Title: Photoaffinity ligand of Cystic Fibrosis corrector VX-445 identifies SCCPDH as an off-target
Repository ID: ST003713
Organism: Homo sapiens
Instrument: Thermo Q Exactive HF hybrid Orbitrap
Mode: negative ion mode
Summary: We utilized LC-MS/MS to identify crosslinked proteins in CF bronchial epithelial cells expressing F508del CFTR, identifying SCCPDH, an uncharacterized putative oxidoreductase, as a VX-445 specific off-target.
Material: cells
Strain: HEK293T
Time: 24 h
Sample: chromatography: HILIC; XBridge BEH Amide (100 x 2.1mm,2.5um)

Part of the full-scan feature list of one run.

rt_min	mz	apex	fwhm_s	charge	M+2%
5.29	214.048	2.9e4	3	-	-
5.30	230.007	1.2e5	3	-	-
5.30	397.930	3.7e4	3	-	-
5.30	481.892	4.5e4	3	-	-
5.31	532.793	5.1e4	3	-	-
5.31	448.832	4.7e4	3	-	-
5.31	565.854	3.9e4	2	-	-
5.31	649.816	2.8e4	2	-	-
5.31	616.755	3.5e4	3	-	-
5.31	700.717	2.7e4	3	-	-
5.34	129.962	2.2e5	2	-	-
5.37	1012.058	4.6e4	8	-	-
5.38	846.631	2.5e4	2	-	-
5.38	718.192	2.9e4	5	1	-
5.38	761.172	2.6e4	7	-	-
5.39	843.633	2.1e5	8	1	-
5.39	1013.555	6.0e4	7	1	-
5.39	300.879	5.0e4	4	-	-
5.39	969.077	3.2e4	6	-	-
5.39	970.574	2.1e5	7	1	31
5.39	552.763	9.5e4	4	-	-
5.39	636.725	6.7e4	5	-	-
5.39	886.115	6.3e4	6	1	37
5.39	675.709	4.6e4	6	-	-
5.39	930.592	4.0e4	3	-	-
5.40	968.576	2.1e5	8	-	-
5.40	803.652	8.7e4	8	1	12
5.40	720.687	7.9e4	5	1	-
5.40	468.801	7.0e4	5	-	-
5.40	759.671	1.9e5	7	1	-
5.40	384.840	7.6e4	4	-	-
5.40	760.173	5.2e4	6	-	-
5.40	843.135	3.7e4	7	-	-
5.40	131.960	3.1e4	6	-	-
5.41	758.672	1.4e5	7	-	-
5.41	801.155	4.2e4	7	-	-
5.41	927.097	3.0e4	6	-	-
5.41	717.193	2.4e4	3	-	-
5.41	676.708	2.3e4	7	-	-
5.41	969.576	1.7e5	7	-	-
5.41	1011.556	1.1e5	7	1	-
5.41	928.096	6.0e4	6	1	33
5.41	802.154	5.5e4	7	-	-
5.41	970.077	5.4e4	6	-	-
5.41	1011.059	2.4e4	5	-	-
5.41	885.614	2.2e5	8	-	-
5.41	845.632	7.0e4	7	-	-
5.41	674.710	4.5e4	7	-	-
5.41	759.174	4.0e4	3	-	-
5.41	1013.057	3.2e4	4	-	-
5.42	927.595	1.7e5	8	1	46
5.42	844.134	6.5e4	6	1	32
5.42	719.691	4.7e4	6	-	-
5.42	885.116	4.3e4	5	-	-
5.42	761.669	4.2e4	5	-	-
5.42	842.634	1.8e5	6	-	-
5.42	926.596	1.1e5	6	-	-
5.42	1010.557	7.5e4	6	-	-
5.42	128.986	4.0e4	6	-	-
5.43	128.962	8.9e4	4	-	-
5.43	128.963	4.1e4	5	-	-
5.43	971.076	3.9e4	6	1	-
5.44	128.965	2.2e4	4	-	-
5.44	961.589	2.9e4	3	-	-
5.46	919.608	2.8e4	4	1	-
5.47	918.609	2.3e4	3	-	-
5.47	792.666	2.2e4	4	-	-
5.48	835.646	3.2e4	3	1	27
5.48	877.627	2.8e4	3	1	35
5.48	750.685	2.3e4	3	-	-
5.48	793.666	2.6e4	4	-	-
5.48	868.641	2.2e4	4	1	89
5.48	148.043	2.4e5	5	-	-
5.49	483.890	2.4e4	4	-	-
5.49	616.755	3.8e4	5	-	-
5.50	399.928	3.0e4	4	-	-
5.50	232.005	9.3e4	6	-	-
5.50	532.793	6.3e4	6	1	32
5.50	700.717	3.1e4	4	-	-
5.50	784.679	2.9e4	5	1	-
5.51	448.832	6.2e4	6	-	-
5.52	289.102	6.5e4	4	1	-
5.52	364.870	7.2e4	6	-	-
5.52	333.092	2.8e4	4	1	-
5.52	469.782	2.3e4	29	-	-
5.53	152.986	2.9e4	4	-	-
5.53	280.909	6.3e4	6	-	-
5.53	196.947	2.9e4	6	-	-
5.54	216.031	3.7e4	4	-	-
5.55	432.857	2.6e4	4	-	-
5.56	348.896	3.1e4	3	-	-
5.56	157.011	2.5e4	4	-	-
5.56	167.021	7.9e4	3	-	-
5.56	264.935	2.6e4	3	-	-
5.57	136.862	2.4e4	4	-	-
5.58	152.119	1.5e5	1	-	-
5.58	179.056	1.4e5	6	1	-
5.58	269.088	7.2e4	2	-	-
5.58	208.073	2.5e4	7	-	-
5.59	119.034	2.4e4	6	-	-
5.59	299.121	2.3e4	3	-	-
5.59	310.115	2.2e4	2	-	-
5.59	128.035	6.0e4	7	-	-
5.60	187.072	1.4e5	4	1	-
5.61	206.103	9.5e4	2	1	-
5.61	105.019	3.2e4	4	-	-
5.61	555.484	7.8e4	3	1	-
5.61	147.029	7.0e4	5	-	-
5.61	187.108	4.5e4	4	-	-
5.62	173.009	4.6e4	3	-	-
5.62	96.960	2.6e4	4	-	-
5.62	214.153	2.5e4	4	-	-
5.62	245.078	2.3e4	4	-	-
5.62	132.029	2.0e5	4	1	-
5.62	203.067	7.5e4	4	-	-
5.62	173.056	6.2e4	4	-	-
5.63	175.035	2.2e5	4	1	-
5.63	216.163	2.0e5	4	1	-
5.63	385.322	8.1e4	4	1	-
5.63	275.089	6.9e4	4	-	-
5.63	473.245	5.5e4	4	-	-
5.63	129.019	2.5e4	4	-	-
5.63	285.073	1.6e5	4	1	-
5.63	101.024	4.6e4	4	-	-
5.63	138.970	4.6e4	3	-	-
5.63	154.965	4.5e4	3	-	-
5.63	146.082	4.4e4	4	-	-
5.63	197.149	3.4e4	4	-	-
5.63	88.040	3.2e4	4	-	-
5.63	94.981	2.7e4	3	-	-
5.63	106.041	2.4e5	2	-	-
5.63	92.996	8.4e4	23	-	-
5.63	243.062	4.9e4	4	-	-
5.63	220.988	4.2e4	4	-	-
5.63	83.025	4.0e4	2	-	-
5.63	235.003	3.9e4	4	-	-
5.64	217.013	3.8e4	4	-	-
5.64	378.098	3.5e4	4	-	-
5.64	302.100	1.4e5	4	-	-
5.64	132.867	8.3e4	7	-	-
5.64	185.006	6.9e4	4	-	-
5.64	490.225	6.2e4	4	1	-
5.64	176.998	2.5e4	25	-	-
5.65	202.997	1.5e5	3	-	-
5.65	283.148	3.1e4	6	-	-
5.65	167.016	3.1e4	3	-	-
5.65	240.051	2.7e4	4	-	-
5.66	302.052	2.2e5	4	1	-
5.66	96.970	5.3e4	20	-	-
5.66	373.010	2.9e4	33	-	-
5.66	91.030	2.3e4	5	-	-
5.66	231.932	8.3e4	6	-	-
5.66	241.010	3.2e4	27	-	-
5.66	188.981	7.3e4	2	-	-
5.66	304.079	5.0e4	4	-	-
5.66	325.066	3.0e4	4	-	-
5.67	130.992	2.6e4	28	-	-
5.67	342.044	6.2e4	5	-	-
5.67	144.991	3.8e4	27	-	-
5.67	308.998	2.8e4	30	-	-
5.69	134.864	7.0e4	16	-	-
5.70	226.995	2.5e4	29	-	-
5.71	134.865	4.6e4	16	-	-
5.71	136.862	3.6e4	16	-	-
5.72	225.062	5.1e4	15	-	-
5.72	132.867	1.3e5	15	-	-
5.73	192.929	2.4e4	10	-	-
5.74	190.928	5.6e4	17	-	-
5.74	146.938	3.4e4	20	-	-
5.75	217.030	5.3e4	16	-	-
5.75	269.088	4.7e4	14	-	-
5.75	179.056	1.6e5	20	-	-
5.75	215.033	1.5e5	16	-	-
5.75	102.957	3.2e4	17	-	-
5.77	289.102	2.8e4	6	-	-
5.77	71.014	2.8e4	12	-	-
5.77	242.052	2.3e4	16	-	-
5.83	174.956	4.6e4	15	-	-
5.85	270.052	2.9e4	9	-	-
5.85	351.009	2.5e4	32	-	-
5.87	94.995	3.8e4	27	-	-
5.88	146.965	4.4e4	11	-	-
5.88	355.020	2.9e4	30	-	-
5.88	209.004	2.5e4	24	-	-
5.89	116.928	4.4e4	19	-	-
5.90	291.008	3.4e4	30	-	-
5.90	264.028	3.0e4	6	-	-
5.90	323.014	3.0e4	29	-	-
5.90	273.017	2.5e4	28	-	-
5.91	170.987	3.4e4	26	-	-
5.91	259.001	3.2e4	28	-	-
5.91	238.025	2.7e4	5	-	-
5.91	357.089	3.8e4	9	-	-
5.92	399.097	2.9e4	3	-	-
5.92	360.130	2.4e4	5	-	-
5.92	146.987	2.3e4	24	-	-
5.93	383.123	1.7e5	4	1	-
5.93	181.070	6.3e4	8	-	-
5.93	265.044	3.2e4	4	-	-
5.94	451.110	2.7e4	4	-	-
